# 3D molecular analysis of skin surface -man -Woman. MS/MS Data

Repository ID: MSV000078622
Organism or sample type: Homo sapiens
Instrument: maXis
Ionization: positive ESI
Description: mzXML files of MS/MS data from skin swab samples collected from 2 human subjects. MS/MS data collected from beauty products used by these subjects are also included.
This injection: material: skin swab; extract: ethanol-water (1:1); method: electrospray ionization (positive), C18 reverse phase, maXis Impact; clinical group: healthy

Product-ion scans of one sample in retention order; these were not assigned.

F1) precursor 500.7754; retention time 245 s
188.1008 100
271.0916 71
495.2828 69
181.0534 68
498.2829 68
495.5457 67
168.1078 66
253.1381 64
221.1252 59
281.0908 57
389.8870 57
235.1428 56
342.1928 55
495.7627 55
243.1433 53
441.2517 53
279.8410 52
406.9511 52
177.1116 51
367.6612 51
298.1552 48
403.2141 48

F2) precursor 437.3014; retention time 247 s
435.2661 100
423.2130 85
429.6734 83
181.0854 69
369.0131 68
415.2712 63
419.2882 63
249.1421 61
360.0536 60
170.0978 59
391.1059 57
259.1192 56
377.2047 52
255.1398 48
291.1963 48
420.2092 47
403.2419 45
337.1603 44
428.4326 44
209.0862 43
375.1783 43
417.1633 43

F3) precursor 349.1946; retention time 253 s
349.1991 100
275.1999 24
147.0475 21
164.1196 18
234.9297 16
282.8389 16
347.1477 15
303.1695 15
277.0054 13
172.8605 12
341.9098 9
178.9256 8
289.0747 4
289.1153 4
179.0108 3

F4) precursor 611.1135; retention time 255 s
265.1687 100
609.3221 63
368.0891 44
609.3564 43
354.1911 41
375.7360 41
463.5366 41
133.0880 39
600.3593 38
124.0782 37
609.5959 36
576.1301 35
339.2177 34
513.6192 34
193.0913 34
504.3031 34
598.6148 34
441.2772 33
608.8738 33
287.1702 32
206.0445 32
410.3390 32

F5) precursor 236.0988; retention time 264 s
141.9259 100
122.8789 50
123.1106 49
209.0518 36
159.9295 34
161.0995 32
173.0723 32
163.0681 31
130.9991 30
191.9754 27
192.8450 20
223.2641 6

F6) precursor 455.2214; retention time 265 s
455.2228 100
232.1316 30
261.1030 29
393.2142 29
239.1301 28
281.1075 28
102.0675 27
391.0628 26
171.0909 26
365.9537 25
177.1145 24
331.9335 23
400.0753 23
453.1998 22
184.9841 21
342.2370 21
269.0704 20
413.2625 20
423.1355 20
337.0692 19
372.9730 19
189.0227 18

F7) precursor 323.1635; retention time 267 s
323.1634 100
285.2785 65
321.2451 60
243.2220 55
266.2378 55
263.1231 54
151.0073 51
162.8090 45
123.1194 43
234.9783 43
271.1702 42
265.2613 41
321.1809 40
145.0679 39
279.1057 38
285.3241 36
233.0694 34
180.9891 33
246.8919 30
275.0973 28
320.8172 27
153.1350 23

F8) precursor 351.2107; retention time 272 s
351.2138 100
292.9990 27
216.1170 26
275.1499 26
304.1469 25
280.9906 25
317.1915 25
349.1701 24
349.2089 24
297.1902 17
283.0493 15
221.1517 6

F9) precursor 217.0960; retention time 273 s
215.0942 100
77.9048 49
179.1810 48
165.0307 45
215.1147 42
131.0013 41
180.1092 40
80.9625 37
176.9370 36
194.0684 36
179.0132 35
215.0475 35
140.9459 33
177.1912 25
167.8936 13

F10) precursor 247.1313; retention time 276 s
245.0971 100
175.1126 79
245.1470 69
163.9664 60
188.0935 60
199.0684 49
245.2124 49
232.1346 44
214.9338 17

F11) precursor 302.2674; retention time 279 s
266.2486 100
285.1526 31
285.2131 31
219.8575 29
107.0858 27
248.0785 26
284.2566 24
285.2573 24
264.2279 24
267.2575 24
160.0932 23
223.2076 22
254.1523 22
286.1146 22
183.1750 21
184.1810 21
292.1209 21
227.1525 20
286.0607 19
143.0971 18
226.2236 18
229.8691 18

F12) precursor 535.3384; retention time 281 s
213.7886 100
423.6920 100
518.3875 92
531.5605 91
394.9327 85
532.3316 85
531.3632 84
520.6192 77
155.0990 76
533.2601 76
399.2235 73
380.8738 71
279.8208 69
360.2008 68
340.2074 63
213.1169 60
479.0192 57
394.2291 56
108.0476 53
269.1811 53
343.2167 53
345.2068 53

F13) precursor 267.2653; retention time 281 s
251.2081 100
209.9763 86
248.1284 74
138.0594 72
229.0610 66
226.9484 59
142.8900 57
239.0099 55
170.9944 53

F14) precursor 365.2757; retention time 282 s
365.2779 100
307.2716 25
263.2198 15
308.2701 12
269.9654 11
323.2312 11
323.1203 10
346.1578 10
363.1749 10
264.2443 10
223.0974 9
290.1411 9
164.0351 9
317.1343 8
262.2155 8
245.0285 7
126.0694 7
155.1065 7
204.1347 7
313.9990 7
251.0777 6
341.3942 6

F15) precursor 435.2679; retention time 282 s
151.9968 100
416.0381 94
220.1053 92
97.0636 87
335.2227 87
399.2356 85
344.0284 81
203.0840 79
417.2039 79
418.1923 79
413.2581 77
415.2469 77
365.2837 75
353.2510 73
354.2242 73
396.2549 73
366.2733 71
176.0988 69
189.9183 69
344.9259 67
345.0035 65
433.2135 65

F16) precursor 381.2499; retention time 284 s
381.2537 100
363.3130 71
113.0612 51
176.0859 49
314.9665 49
333.0588 49
363.2674 46
157.9352 42
177.7801 39
295.2008 39
267.1481 38
190.0370 34
261.1579 34
303.1833 29

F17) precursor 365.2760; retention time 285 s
365.2760 100
227.9214 20
178.1014 18
193.8553 18
264.9506 17
307.2697 16
334.8191 15
181.1125 14
262.2236 14
363.2523 14
306.0107 13
331.1983 13
240.2334 11
324.9982 11
303.8942 10
308.2812 8
363.1803 8
309.2534 7
305.2487 5

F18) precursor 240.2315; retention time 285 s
240.2346 100
213.9520 39
198.1096 38
208.1496 34
172.0400 29
194.0854 28
141.9711 26
208.1209 26
176.9559 23
164.9901 22
238.1405 22
153.0220 19
180.9947 16
154.9532 8
155.1588 4

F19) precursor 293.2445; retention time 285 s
160.1346 100
133.0987 31
177.0088 23
171.1368 22
234.9664 22
112.0751 22
266.1277 21
123.0777 18
199.9711 17
142.1229 16
273.2265 12
209.1298 12
291.1935 8
291.1663 7

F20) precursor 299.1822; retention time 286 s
299.1838 100
257.2495 18
204.9176 7
265.2095 6
240.2365 6
192.8838 6
292.1992 6
241.0946 6
254.2032 6
241.2358 5
275.2600 5
166.9796 5
127.0523 5
235.1584 5
126.1030 4
229.7817 4
297.2420 4
169.9760 4
187.2348 4
223.0739 4
265.1803 4
219.2118 4

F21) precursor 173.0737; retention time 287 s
155.0323 100
147.0088 96
155.9952 94
145.0991 90
132.0079 82
171.1352 74
115.0355 70
138.0222 70
130.0057 60
99.0600 46
147.0788 18

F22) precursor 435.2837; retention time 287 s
435.2820 100
326.1757 55
225.1176 52
345.9171 44
374.9551 43
346.9918 40
389.2704 39
123.0397 37
212.1392 36
433.1377 36
137.8516 35
399.2240 35
342.8559 33
433.2495 32
433.2164 31
433.2889 30
133.8895 29
295.1971 29
243.0235 14
327.8888 11
433.1708 11
310.9984 10

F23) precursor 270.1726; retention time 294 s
241.0604 100
223.1404 98
82.9679 96
135.0003 82
157.1980 82
212.9398 73
251.1282 73
223.1035 71
253.1918 71
268.2678 68
270.1727 66
124.1173 64
215.0534 64
265.0829 61
153.9981 55
154.9529 54

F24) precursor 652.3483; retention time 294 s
338.2663 100
177.1224 24
303.6856 20
317.8582 19
453.1360 19
467.7961 18
499.9589 18
331.2086 17
309.2074 16
167.1055 16
607.3516 16
203.0670 15
146.0932 15
483.2756 15
573.8578 15
644.6925 15
650.7298 15
339.2705 14
371.1379 14
649.3384 14
323.1848 13
391.2319 13

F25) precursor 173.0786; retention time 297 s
173.0792 100
140.9555 37
130.1487 35
156.9537 35
171.0651 29
131.9302 27
153.9588 22
130.0080 18

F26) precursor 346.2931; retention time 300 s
346.2932 100
227.1984 41
337.1931 14
203.8987 13
120.0712 12
241.2367 12
227.1253 12
228.2665 11
255.2319 10
216.0145 10
289.0099 10
309.1932 10
228.2063 10
149.1883 9
328.2596 9
242.9798 8
281.1673 8
289.0945 8
241.0170 8
331.2276 8
257.8745 7
318.0355 7

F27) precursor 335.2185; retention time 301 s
335.2191 100
305.0881 27
230.9624 26
255.1938 26
263.9499 22
316.2953 22
179.8769 21
276.0848 19
278.2251 18
333.1921 17
312.0658 16
258.9622 16
209.1207 15
196.1866 13
277.2103 13
195.8578 11
192.0304 6
196.1337 6

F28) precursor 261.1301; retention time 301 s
261.1281 100
209.9590 38
134.9993 33
209.1178 31
146.1219 28
256.2408 26
200.2380 24
229.0911 21
259.0775 21
162.0378 20
203.0385 19
207.1368 19
131.0013 18
117.1001 16
255.0857 16
247.2483 12
184.2106 4
80.9204 3

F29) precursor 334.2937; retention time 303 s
334.2935 100
316.2834 53
319.2009 28
184.9895 27
332.2707 23
235.1766 22
126.9872 21
138.0946 21
300.2033 21
261.8913 21
268.2026 21
315.0826 21
179.0286 20
251.1535 20
317.2802 20
102.0494 19
179.1011 19
309.8691 19
147.0642 19
275.1104 18
298.2617 18
280.6938 17

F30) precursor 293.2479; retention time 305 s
160.1325 100
263.1134 30
140.9200 27
233.0755 26
145.1050 25
274.2166 24
220.1881 23
133.0640 23
237.0971 22
127.1039 16
291.2236 15
161.0536 14
109.0990 12
160.1586 10
221.1104 9
171.8179 4
